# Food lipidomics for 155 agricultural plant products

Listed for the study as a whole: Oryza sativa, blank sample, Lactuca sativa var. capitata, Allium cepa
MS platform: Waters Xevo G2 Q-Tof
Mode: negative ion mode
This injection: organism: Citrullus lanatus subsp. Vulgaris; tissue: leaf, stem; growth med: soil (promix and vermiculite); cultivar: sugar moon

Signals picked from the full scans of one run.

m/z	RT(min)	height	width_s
160.8411	13.81	3.4e2	3
189.8617	13.82	2.9e2	3
276.7407	13.83	2.1e2	4
180.9185	13.83	2.5e2	2
141.8658	13.83	2.3e2	2
324.7150	13.83	2.0e2	2
168.8871	13.83	2.7e2	5
143.8690	13.83	2.0e2	2
199.8031	13.83	1.9e2	2
195.8129	13.84	4.1e2	2
122.0336	13.84	1.9e2	3
178.9800	13.84	2.2e2	2
136.0528	13.84	1.9e2	3
322.7134	13.86	4.3e2	2
119.0252	13.86	2.2e2	2
180.9295	13.86	2.2e2	1
219.8445	13.87	6.2e2	5
125.8740	13.87	2.6e2	1
144.8804	13.88	3.1e2	6
341.0487	13.89	2.4e2	2
320.7183	13.89	3.0e2	4
106.0363	13.89	2.9e2	3
255.8250	13.89	2.4e2	4
243.8970	13.89	5.7e2	2
210.9466	13.90	4.4e2	1
134.0343	13.90	2.0e2	2
180.8394	13.91	6.5e2	7
322.7140	13.91	5.7e2	1
136.8642	13.91	3.9e2	2
107.0248	13.92	3.0e2	4
106.0394	13.93	2.0e2	2
261.8921	13.93	3.0e2	3
263.8892	13.93	2.6e2	4
276.7409	13.93	2.6e2	3
206.9696	13.93	2.3e2	4
162.8403	13.94	3.2e2	3
182.9220	13.94	2.8e2	1
180.8413	13.95	5.9e2	2
121.0398	13.95	2.2e2	4
178.9805	13.95	3.4e2	3
169.8350	13.95	2.1e2	3
136.0521	13.96	2.9e2	2
195.8090	13.96	5.6e2	4
141.8691	13.96	2.5e2	2
136.8626	13.96	2.4e2	3
199.8067	13.97	3.5e2	4
189.8574	13.97	3.2e2	3
137.0087	13.98	3.2e2	2
142.8838	13.98	2.7e2	1
197.8090	13.99	6.1e2	11
320.7154	13.99	3.0e2	2
187.8640	13.99	3.1e2	2
206.9739	13.99	2.9e2	2
168.8890	14.00	3.5e2	5
197.8056	14.00	4.9e2	3
322.7135	14.01	4.2e2	3
182.9194	14.01	2.2e2	2
210.9490	14.01	3.7e2	4
141.8659	14.01	2.2e2	3
189.8581	14.02	4.1e2	2
187.8621	14.02	3.4e2	2
123.0558	14.02	2.0e2	2
110.0321	14.02	4.5e2	1
178.9743	14.03	4.6e2	1
160.8444	14.03	3.0e2	4
162.8365	14.03	2.0e2	2
136.0500	14.04	2.7e2	1
299.8638	14.04	2.4e2	2
127.8686	14.04	2.2e2	1
341.0436	14.04	2.9e2	2
195.8112	14.05	5.8e2	4
137.0094	14.05	2.0e2	2
221.8423	14.06	5.6e2	8
100.9312	14.06	2.4e2	2
134.8645	14.07	6.2e2	6
144.8820	14.07	2.5e2	5
180.8392	14.08	5.8e2	11
322.7165	14.08	3.3e2	2
182.9191	14.08	2.7e2	2
121.0410	14.08	2.1e2	2
180.9224	14.09	3.1e2	3
162.9821	14.10	2.1e2	1
305.9367	14.10	2.0e2	2
141.8683	14.10	2.5e2	2
176.8413	14.11	7.1e2	5
189.8607	14.11	3.9e2	2
322.7115	14.11	3.7e2	1
255.8253	14.12	3.2e2	2
206.9751	14.12	2.9e2	2
341.0535	14.12	2.8e2	2
162.8395	14.12	2.8e2	5
261.8884	14.12	2.8e2	2
320.7140	14.13	4.1e2	2
199.8008	14.14	4.2e2	3
182.9186	14.14	2.2e2	3
210.9493	14.15	4.8e2	4
178.9801	14.16	2.9e2	1
134.0348	14.16	2.5e2	4
197.8082	14.17	6.5e2	8
127.8674	14.18	3.2e2	1
